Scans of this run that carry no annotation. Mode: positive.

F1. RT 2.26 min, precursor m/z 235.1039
107.0070(4%)
127.0307(8%)
145.0486(11%)
160.0513(9%)
167.0653(10%)
182.0732(36%)
182.1064(2%)
189.0452(16%)
191.9595(7%)
193.1391(8%)
199.9377(8%)
207.0265(2%)
207.0576(6%)
211.0845(2%)
216.9274(5%)
219.0176(6%)
235.1031(100%)

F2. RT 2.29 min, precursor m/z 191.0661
121.0472(3%)
134.9884(7%)
138.0407(13%)
147.0374(46%)
159.0292(3%)
160.9815(13%)
161.2005(11%)
163.0099(10%)
169.0517(12%)
176.9925(14%)
179.0182(12%)
191.0623(100%)

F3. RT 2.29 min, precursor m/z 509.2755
161.0658(5%)
183.0784(100%)
184.0823(3%)
185.0757(3%)
346.1753(16%)
346.6760(7%)

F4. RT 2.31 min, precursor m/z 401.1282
133.0876(12%)
145.0842(7%)
151.0993(3%)
184.0811(2%)
189.0419(4%)
195.1183(2%)
207.0554(8%)
233.0686(12%)
235.1002(3%)
249.0609(3%)
251.0784(8%)
251.1482(2%)
260.0977(2%)
272.1710(2%)
277.0959(9%)
278.1086(3%)
279.0932(2%)
321.1204(10%)
327.2016(29%)
328.2173(2%)
365.1500(100%)
366.1519(9%)
367.1728(2%)
401.1229(10%)

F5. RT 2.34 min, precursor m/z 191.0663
134.9960(37%)
147.9465(42%)
152.9831(29%)
159.0979(45%)
169.0510(100%)
172.9599(38%)
172.9983(38%)
178.9827(44%)

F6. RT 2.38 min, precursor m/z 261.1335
80.0582(6%)
116.0718(6%)
169.0224(6%)
189.0491(2%)
207.0625(8%)
211.0443(6%)
228.0725(1%)
229.0358(5%)
237.0655(4%)
239.0644(1%)
244.9373(3%)
261.1307(100%)

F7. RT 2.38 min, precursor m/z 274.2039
95.0949(12%)
123.0810(14%)
159.0893(12%)
166.0575(19%)
166.0901(13%)
182.0596(2%)
182.1254(12%)
192.0688(11%)
194.9023(8%)
199.1637(14%)
202.0926(25%)
216.9425(13%)
228.1173(11%)
229.0908(16%)
231.1124(4%)
241.9203(14%)
250.9349(7%)
254.9023(3%)
255.1473(12%)
255.2181(16%)
255.9647(17%)
257.0439(10%)
257.9666(12%)
258.0554(8%)
258.0849(15%)
272.1366(2%)
274.2049(100%)

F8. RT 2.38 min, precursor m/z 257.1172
145.0608(7%)
154.0592(5%)
173.0605(1%)
175.0259(2%)
181.0327(2%)
182.0632(4%)
183.0667(1%)
189.0416(4%)
191.2228(2%)
201.0425(7%)
202.1058(4%)
203.1067(5%)
204.0803(12%)
206.9735(1%)
213.0880(6%)
215.0876(4%)
226.0884(4%)
232.0859(2%)
233.0700(3%)
235.1022(9%)
235.8142(1%)
237.0682(2%)
239.0457(4%)
239.1525(8%)
240.1530(2%)
248.1057(4%)
257.1171(100%)

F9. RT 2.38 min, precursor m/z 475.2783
101.0639(17%)
110.0740(6%)
133.0806(6%)
134.0906(7%)
145.0934(6%)
175.1018(7%)
209.0663(8%)
219.1293(7%)
228.1184(7%)
230.9301(8%)
232.8591(9%)
239.1791(10%)
273.0796(6%)
278.9894(7%)
282.1618(9%)
307.1705(6%)
322.0570(6%)
364.1682(6%)
387.1239(10%)
395.0230(7%)
395.0887(5%)
403.1560(7%)
421.0699(6%)
439.1976(13%)
457.9124(7%)
469.1695(7%)
473.2806(6%)
475.2722(100%)

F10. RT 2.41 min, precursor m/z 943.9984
219.0139(4%)
291.0896(4%)
342.0764(4%)
348.0031(7%)
358.1125(4%)
370.3027(6%)
372.1533(3%)
396.0816(6%)
418.0430(4%)
423.1365(3%)
469.1091(5%)
580.4537(1%)
584.3049(4%)
601.1158(3%)
638.4968(4%)
686.0604(4%)
716.8705(7%)
742.7357(5%)
810.0619(2%)
832.1120(3%)
857.2372(6%)
937.3372(3%)
940.8680(4%)
943.9968(100%)

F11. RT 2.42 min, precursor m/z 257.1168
81.0680(10%)
97.0991(10%)
112.0395(7%)
133.0827(10%)
160.0558(10%)
160.1319(6%)
167.0678(16%)
182.0697(41%)
202.1088(7%)
204.0808(23%)
211.0455(7%)
219.0557(7%)
233.2215(7%)
234.0601(9%)
237.0632(4%)
238.1406(8%)
239.1472(4%)
241.1613(9%)
257.1140(100%)

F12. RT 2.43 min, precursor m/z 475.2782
145.0841(14%)
148.1002(16%)
157.0984(17%)
177.1050(11%)
183.1029(12%)
189.1125(10%)
192.1406(16%)
215.1206(14%)
233.1396(10%)
251.1470(11%)
253.9220(13%)
281.0592(16%)
322.1829(9%)
323.1152(17%)
328.2061(12%)
365.1438(21%)
370.2283(17%)
385.1390(10%)
402.1952(10%)
407.0122(17%)
410.1741(21%)
416.1341(10%)
417.0992(16%)
431.2527(19%)
435.2531(12%)
450.2087(15%)
473.2186(10%)
475.2739(100%)

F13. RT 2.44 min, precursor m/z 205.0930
126.0443(1%)
139.0501(3%)
148.0586(1%)
160.0598(1%)
161.0656(14%)
163.0296(1%)
174.0696(1%)
181.0396(2%)
183.0785(30%)
184.0821(1%)
189.0442(5%)
196.0869(1%)
205.0913(100%)

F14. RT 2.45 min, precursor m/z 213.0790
138.0296(24%)
147.0357(51%)
152.9982(14%)
156.9769(17%)
158.9688(17%)
160.0482(24%)
161.0467(49%)
161.9568(15%)
168.1363(22%)
169.0493(22%)
169.9412(9%)
170.0127(19%)
178.9973(12%)
182.0629(44%)
183.9137(22%)
190.9971(17%)
203.0249(17%)
205.0157(34%)
207.0178(30%)
211.1442(17%)
213.0764(100%)

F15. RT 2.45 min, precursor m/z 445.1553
89.0609(3%)
133.0849(6%)
145.0844(6%)
161.1167(2%)
163.1023(3%)
177.1134(6%)
189.0428(7%)
195.1335(3%)
207.0529(8%)
225.0661(3%)
233.0697(9%)
239.1512(4%)
251.0827(15%)
259.0837(7%)
277.0963(18%)
303.1066(4%)
321.1208(5%)
365.1487(8%)
366.1548(2%)
371.2273(11%)
372.2331(3%)
409.1751(100%)
410.1756(14%)

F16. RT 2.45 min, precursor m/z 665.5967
183.0694(3%)
199.1440(3%)
204.0834(6%)
205.0910(100%)
206.0960(3%)
226.1033(3%)
233.0697(4%)
235.1014(2%)
251.0741(3%)
257.1129(3%)
260.0814(2%)
263.1170(3%)
277.0974(7%)
287.1052(2%)
294.1317(10%)
296.1988(3%)
321.1306(3%)
393.2035(2%)
395.1896(3%)
409.0810(2%)
409.1736(15%)
410.1755(4%)
411.1763(3%)
425.1588(2%)
482.1920(4%)
507.2102(2%)
553.3166(3%)
629.7703(3%)

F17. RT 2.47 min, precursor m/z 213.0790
90.0230(22%)
95.0859(45%)
112.9912(28%)
131.0007(10%)
147.0384(74%)
154.0534(19%)
160.0456(26%)
162.0061(14%)
169.0508(51%)
176.9883(16%)
177.0428(22%)
178.1801(6%)
178.9782(11%)
178.9989(31%)
179.0331(4%)
179.1013(22%)
181.0624(21%)
182.0569(19%)
189.1073(6%)
193.0632(6%)
195.0954(15%)
195.1217(26%)
196.0250(8%)
202.0761(21%)
204.0885(28%)
205.0165(100%)
208.1398(24%)
213.0769(81%)

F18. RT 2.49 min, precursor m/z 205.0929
95.0894(1%)
126.0442(1%)
133.0702(1%)
139.0532(4%)
152.0613(1%)
160.0592(1%)
161.0644(17%)
162.0683(2%)
163.0320(1%)
165.1182(1%)
171.0349(1%)
176.9859(1%)
179.0742(1%)
181.0392(1%)
183.0775(22%)
185.0736(1%)
185.9766(1%)
189.0402(3%)
190.9056(1%)
197.7661(1%)
205.0917(100%)

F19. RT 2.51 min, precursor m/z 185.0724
95.0858(100%)
115.0741(24%)
140.1134(17%)
142.0509(14%)
143.9952(24%)
152.0058(24%)
156.0553(27%)
160.9712(23%)
166.9907(10%)
170.0122(14%)

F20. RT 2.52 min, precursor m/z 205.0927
97.9702(21%)
120.9728(5%)
130.0800(4%)
152.9455(19%)
188.9627(11%)
205.0924(100%)

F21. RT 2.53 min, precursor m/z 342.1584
95.0900(9%)
123.0803(13%)
140.0619(11%)
141.0739(17%)
158.1362(10%)
163.0796(10%)
166.0503(11%)
167.0371(14%)
168.0394(10%)
182.0914(9%)
185.0441(18%)
202.0728(14%)
224.8926(10%)
227.0919(9%)
254.0686(9%)
254.1384(69%)
255.1382(14%)
278.1376(51%)
280.1478(9%)
281.1525(9%)
281.1914(10%)
296.1485(72%)
297.1683(15%)
307.1360(20%)
324.1437(72%)
325.1469(16%)
327.1902(15%)
342.1542(100%)

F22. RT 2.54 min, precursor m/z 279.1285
86.0982(9%)
102.9669(6%)
153.0469(7%)
154.0573(10%)
166.0841(7%)
167.0628(17%)
182.0719(19%)
189.0771(6%)
193.1384(8%)
195.0923(7%)
204.0929(7%)
204.1825(7%)
206.8842(5%)
211.0879(6%)
219.0543(7%)
220.9212(5%)
222.1891(8%)
226.0912(18%)
234.9897(6%)
237.2058(6%)
240.0283(6%)
245.0686(7%)
251.0798(25%)
257.1099(9%)
260.9524(8%)
263.1473(6%)
270.9285(6%)
279.1287(100%)

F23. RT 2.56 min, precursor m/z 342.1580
97.0332(9%)
115.0337(11%)
116.0684(6%)
123.0786(11%)
139.0446(8%)
156.0643(11%)
157.0506(9%)
179.9103(8%)
182.0700(9%)
185.0476(28%)
202.0736(11%)
203.0560(16%)
214.0687(8%)
232.0838(8%)
250.1463(6%)
254.1413(5%)
260.1285(7%)
281.9959(8%)
295.0659(10%)
296.1488(90%)
297.1505(14%)
303.0270(5%)
307.1458(11%)
316.1772(7%)
322.1574(6%)
324.1421(24%)
327.1986(10%)
342.1584(100%)

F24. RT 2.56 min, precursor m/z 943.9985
174.0892(20%)
303.1656(21%)
325.0789(19%)
331.1660(21%)
409.1721(10%)
412.8162(25%)
423.1366(30%)
453.2043(40%)
457.1860(20%)
480.1658(19%)
482.2511(11%)
483.1488(11%)
484.1849(14%)
498.9373(17%)
525.6553(7%)
527.2431(25%)
531.1876(10%)
548.0981(10%)
570.8425(22%)
579.7698(17%)
602.2646(15%)
605.1105(15%)
627.6227(26%)
699.0741(13%)
710.2719(16%)
731.0656(10%)
782.4255(17%)
943.9937(100%)

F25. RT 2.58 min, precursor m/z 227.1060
139.0518(2%)
145.0162(1%)
152.0597(1%)
161.0652(10%)
163.0292(1%)
174.0732(1%)
181.0392(1%)
183.0790(9%)
189.0440(5%)
196.0860(1%)
205.0916(30%)
207.0533(6%)
218.1004(1%)
225.0668(1%)
227.1048(100%)

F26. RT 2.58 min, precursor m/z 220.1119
110.0468(50%)
119.0312(55%)
137.0381(47%)
144.0760(48%)
151.0273(36%)
152.0680(32%)
154.0750(62%)
175.0895(42%)
188.0942(45%)
193.0644(79%)
194.0735(43%)
197.0984(100%)
198.1012(76%)
199.7641(9%)
209.0673(22%)
214.0455(11%)
215.0782(32%)
217.0999(59%)

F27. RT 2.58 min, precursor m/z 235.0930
122.9142(2%)
126.0234(11%)
133.0880(5%)
138.0333(74%)
147.0413(22%)
156.1752(9%)
160.0444(45%)
160.9904(13%)
163.8426(3%)
176.9839(28%)
178.9869(11%)
181.9452(4%)
183.0586(15%)
187.0023(11%)
191.0654(10%)
203.0005(8%)
204.0051(21%)
205.0187(8%)
207.0484(7%)
211.9371(12%)
218.9565(11%)
219.0546(18%)
223.0251(11%)
228.0737(14%)
229.0237(9%)
233.0428(9%)
233.1490(6%)
235.0926(100%)

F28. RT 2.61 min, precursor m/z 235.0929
86.0920(6%)
111.0168(43%)
138.0303(21%)
146.9725(22%)
147.0400(100%)
159.0502(46%)
160.0446(54%)
169.0515(30%)
178.9879(32%)
179.0242(62%)
182.0569(56%)
186.9657(41%)
188.0761(25%)
189.0027(27%)
205.0151(24%)
207.0319(47%)
207.0610(70%)
209.0760(27%)
213.1470(40%)
216.9413(18%)
217.0117(31%)
219.0451(27%)
221.0091(24%)
235.0939(67%)

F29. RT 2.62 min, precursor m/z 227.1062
90.9747(4%)
93.0687(4%)
151.0496(4%)
153.0889(2%)
161.0670(13%)
163.0229(4%)
166.0928(2%)
167.0990(1%)
171.0382(3%)
178.0227(3%)
181.0405(2%)
184.0864(2%)
189.0436(9%)
191.0602(4%)
196.0876(3%)
202.9742(4%)
205.0498(6%)
205.0919(26%)
207.0542(2%)
207.9849(2%)
212.0982(4%)
225.0703(4%)
227.1059(100%)

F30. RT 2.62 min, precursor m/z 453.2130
181.0428(8%)
198.0459(7%)
219.0516(10%)
221.0737(9%)
224.1623(10%)
242.9733(9%)
250.0702(10%)
252.1205(6%)
256.0330(9%)
302.1005(7%)
307.1024(6%)
319.1966(5%)
321.1251(8%)
342.2135(9%)
372.8914(9%)
381.0877(13%)
393.0739(8%)
409.1029(5%)
411.2529(5%)
423.1478(6%)
432.8831(10%)
433.2015(9%)
438.2422(7%)
450.2324(9%)
450.8875(5%)
451.1523(10%)
451.2060(31%)
453.2126(100%)

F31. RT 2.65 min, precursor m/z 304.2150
97.0998(48%)
172.0850(30%)
177.0571(34%)
181.0521(47%)
193.0825(10%)
207.0271(16%)
211.0653(100%)
212.0923(30%)
215.1283(100%)
219.1906(19%)
231.0519(20%)
281.0508(20%)
284.1781(20%)
285.1037(29%)
285.1763(20%)
285.2831(15%)
286.2801(29%)
287.1157(28%)
292.0133(27%)
300.8258(35%)
302.1381(32%)

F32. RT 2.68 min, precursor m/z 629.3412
220.0791(7%)
226.1112(6%)
233.0659(6%)
263.1338(5%)
276.0809(10%)
277.0938(8%)
278.1097(4%)
309.9175(5%)
319.0560(11%)
321.1323(4%)
324.2289(6%)
328.2209(4%)
350.2660(4%)
351.0324(5%)
370.1226(5%)
411.1864(6%)
459.2975(4%)
463.0256(5%)
476.5370(6%)
496.1891(6%)
497.2302(4%)
500.1665(4%)
533.5244(4%)
536.7961(4%)
560.0933(4%)
596.2125(6%)
627.2365(7%)
629.3344(100%)

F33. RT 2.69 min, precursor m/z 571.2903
112.0608(5%)
158.1143(4%)
167.0343(4%)
177.1075(5%)
182.0582(4%)
208.1324(4%)
236.1344(5%)
251.1508(5%)
254.1405(9%)
261.1391(4%)
268.0910(4%)
306.1317(6%)
324.1449(20%)
325.1459(7%)
326.1481(4%)
368.1646(8%)
414.1709(15%)
415.1805(5%)
435.2538(8%)
448.0333(4%)
453.2654(4%)
459.2784(4%)
525.2792(14%)
526.2860(5%)
527.2803(5%)
528.8574(4%)
566.0757(5%)
571.2855(100%)

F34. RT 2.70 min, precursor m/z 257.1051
89.0603(9%)
138.0327(14%)
142.9790(8%)
147.0377(15%)
160.0482(26%)
160.9883(6%)
161.9953(7%)
177.1108(6%)
178.9994(9%)
182.0604(22%)
204.0235(6%)
205.0175(18%)
206.0163(10%)
214.0067(3%)
219.0320(2%)
222.0206(5%)
223.0224(9%)
235.0852(13%)
238.9216(11%)
239.1537(5%)
248.0371(5%)
249.0433(28%)
257.1058(100%)

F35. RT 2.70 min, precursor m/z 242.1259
105.0133(30%)
134.0842(30%)
137.0380(24%)
145.0674(40%)
147.0192(24%)
152.0732(53%)
156.0145(23%)
166.0780(25%)
173.0662(27%)
178.9730(5%)
191.0765(59%)
193.0719(100%)
219.0817(82%)
219.1101(38%)
220.1138(33%)
240.1593(40%)

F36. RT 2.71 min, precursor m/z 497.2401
85.0284(2%)
86.0363(1%)
143.1202(2%)
184.0652(1%)
202.9511(1%)
249.1136(1%)
286.1608(1%)
306.8173(2%)
307.1474(1%)
314.2089(1%)
323.0956(2%)
327.2146(2%)
336.0023(1%)
340.9715(1%)
361.4187(2%)
378.1403(2%)
390.1280(1%)
395.1837(1%)
419.1432(1%)
424.2198(1%)
436.8657(1%)
440.1499(1%)
441.0846(1%)
480.2025(1%)
490.7396(1%)
495.2423(7%)
495.3005(1%)
497.2371(100%)

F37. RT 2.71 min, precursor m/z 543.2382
189.0406(8%)
207.0575(7%)
217.0337(6%)
227.1017(4%)
233.0714(15%)
234.0738(5%)
249.1153(17%)
250.1263(5%)
251.0841(7%)
252.0895(3%)
277.0987(15%)
288.0737(5%)
288.2013(3%)
303.1126(6%)
308.1525(4%)
321.1212(5%)
368.1236(5%)
397.1135(3%)
409.1723(8%)
442.4806(3%)
453.2036(13%)
454.0987(4%)
497.2265(100%)
498.2290(28%)
499.2334(5%)
507.4974(8%)
510.0317(4%)
541.2049(3%)

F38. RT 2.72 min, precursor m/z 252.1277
85.9058(3%)
97.0283(12%)
111.0417(27%)
131.0312(12%)
140.0736(17%)
165.0342(13%)
192.0247(10%)
193.0726(15%)
198.0913(5%)
198.9328(21%)
216.9412(46%)
219.0876(5%)
227.9592(15%)
228.0630(17%)
228.1144(16%)
232.9648(9%)
234.9520(100%)
235.0339(13%)
235.9585(10%)

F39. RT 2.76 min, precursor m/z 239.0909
133.0847(5%)
134.0891(14%)
154.9829(8%)
158.1139(9%)
185.9062(9%)
208.1794(2%)
217.0599(15%)
221.0572(10%)
221.1699(7%)
224.1231(9%)
237.0712(10%)
239.0934(100%)

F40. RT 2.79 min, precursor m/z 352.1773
109.0606(6%)
146.0745(8%)
148.0750(10%)
151.1127(7%)
177.1103(9%)
185.1296(7%)
191.0554(6%)
194.1392(8%)
202.1032(14%)
212.1053(8%)
228.1654(8%)
250.1439(8%)
256.1017(9%)
259.0081(6%)
267.1638(6%)
277.1043(7%)
277.1837(6%)
300.9123(7%)
307.1726(6%)
313.1129(9%)
318.0815(12%)
318.1379(6%)
324.2254(10%)
328.1299(6%)
344.1675(6%)
347.1990(12%)
350.1871(12%)
352.1776(100%)

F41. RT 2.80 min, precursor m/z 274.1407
120.0194(13%)
129.0531(16%)
131.0098(16%)
149.0369(15%)
164.0490(19%)
169.0830(12%)
179.0596(9%)
181.0503(9%)
185.0485(12%)
193.0374(16%)
194.9563(12%)
211.0281(7%)
211.0709(15%)
217.0107(9%)
219.0828(23%)
220.1091(13%)
244.0646(10%)
247.7772(6%)
255.0095(12%)
255.0442(9%)
257.9726(12%)
264.1361(26%)
268.0065(11%)
272.1364(19%)
274.1401(100%)

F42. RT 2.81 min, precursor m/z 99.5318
88.0219(100%)

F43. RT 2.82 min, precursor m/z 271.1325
95.1031(10%)
112.0368(14%)
123.0797(9%)
142.0992(4%)
151.1124(7%)
158.1151(5%)
161.0629(9%)
163.0289(2%)
165.0707(12%)
171.0690(6%)
175.9489(8%)
179.1256(7%)
182.1269(9%)
189.0444(8%)
196.1271(10%)
197.0054(6%)
216.9464(5%)
227.1064(7%)
230.8433(2%)
233.0725(6%)
234.9487(21%)
239.2387(4%)
249.1154(25%)
251.0822(18%)
252.9131(6%)
252.9922(6%)
253.9582(8%)
271.1310(100%)

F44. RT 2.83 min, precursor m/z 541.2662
84.0792(32%)
110.0706(24%)
186.1324(37%)
209.1516(25%)
220.1100(34%)
221.9589(34%)
236.0841(28%)
248.0835(28%)
285.0939(23%)
285.1267(23%)
294.0430(34%)
343.1035(30%)
350.9874(38%)
358.8866(41%)
379.1977(25%)
407.1416(37%)
419.2286(25%)
429.2990(33%)
443.4838(31%)
457.3134(25%)
474.9855(25%)
489.1636(24%)
497.2233(23%)
507.4911(63%)
519.4339(46%)
528.5682(25%)
539.2629(100%)
541.2651(77%)

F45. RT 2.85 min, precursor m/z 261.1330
127.0704(5%)
209.0683(6%)
219.0543(11%)
237.0638(7%)
261.1294(100%)

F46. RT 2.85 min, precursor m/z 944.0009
131.0787(7%)
157.0898(7%)
321.9279(6%)
338.0940(5%)
367.1057(6%)
367.9065(7%)
370.8629(6%)
430.1828(8%)
481.0930(9%)
486.0231(6%)
566.7228(8%)
578.3101(10%)
610.0737(6%)
676.2125(7%)
713.8970(5%)
720.2104(6%)
752.4582(5%)
762.9701(4%)
769.7962(7%)
777.2268(5%)
801.4319(5%)
812.1791(5%)
825.6398(7%)
831.7108(6%)
903.4375(6%)
907.1009(5%)
942.3842(7%)
943.9913(100%)

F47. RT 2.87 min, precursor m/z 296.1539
89.0607(3%)
111.0377(2%)
134.0878(2%)
157.0584(2%)
160.0483(2%)
162.0629(2%)
167.0521(2%)
175.0538(2%)
177.0908(2%)
189.0550(2%)
193.0638(3%)
194.0722(2%)
198.0818(2%)
201.1330(2%)
202.1076(5%)
212.0819(3%)
219.0848(3%)
220.1263(2%)
242.1181(1%)
251.1231(2%)
262.1237(2%)
263.1060(4%)
265.1008(2%)
272.1364(2%)
279.0856(2%)
293.1783(2%)
294.1489(28%)
296.1529(100%)

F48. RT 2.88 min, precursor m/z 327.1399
145.0189(8%)
159.9969(7%)
160.9900(5%)
170.0286(5%)
181.0542(7%)
189.0459(9%)
189.0933(7%)
190.0514(5%)
193.0564(5%)
225.0642(8%)
233.0646(13%)
234.0752(11%)
239.0730(8%)
252.0901(5%)
260.1147(8%)
277.0959(24%)
278.0979(7%)
282.1307(9%)
291.8893(8%)
295.0772(5%)
298.9148(7%)
303.1177(9%)
304.1346(100%)
305.1461(10%)
306.1328(12%)
308.1250(6%)
311.1967(5%)
321.1238(9%)

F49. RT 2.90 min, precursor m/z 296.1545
102.0914(4%)
111.0432(5%)
123.1180(9%)
145.0492(5%)
154.0699(5%)
175.0579(3%)
181.0485(4%)
202.1092(4%)
206.0920(6%)
212.9184(5%)
222.0818(6%)
223.0729(4%)
231.1037(3%)
232.1430(6%)
234.1865(4%)
237.0280(3%)
251.1136(6%)
257.0774(3%)
263.1036(2%)
271.0279(4%)
273.1259(5%)
280.1512(3%)
285.0982(3%)
286.1575(4%)
287.0613(4%)
287.1411(6%)
294.1442(14%)
296.1522(100%)

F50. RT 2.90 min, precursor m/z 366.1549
113.0178(1%)
180.0988(1%)
254.1390(1%)
256.1464(1%)
276.1194(4%)
294.1318(11%)
295.1293(1%)
296.0487(1%)
310.0887(1%)
328.1089(1%)
329.1033(1%)
337.0075(1%)
344.1690(1%)
345.1726(1%)
366.1534(100%)

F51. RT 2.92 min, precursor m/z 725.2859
137.0666(2%)
196.0622(6%)
232.0841(2%)
292.0878(7%)
307.1525(4%)
310.0955(66%)
311.0998(8%)
312.1046(4%)
328.1073(100%)
329.1061(6%)
344.1710(4%)
346.1137(21%)
356.1541(3%)
382.1162(31%)
383.1244(8%)
400.1255(52%)
401.1310(27%)
402.1316(3%)
418.1393(3%)
539.1245(2%)
581.2370(15%)
582.3487(2%)
619.1862(3%)
653.2007(3%)
653.2582(13%)
654.2714(4%)
691.2021(3%)
725.2820(76%)

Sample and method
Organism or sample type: Homo sapiens
Acquired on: maXis
Clinical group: healthy
Method: C18 reverse phase, ESI positive, maXis
Material: facial skin swab
Extract: ethanol-water 1:1
Study: Shiseido skin samples
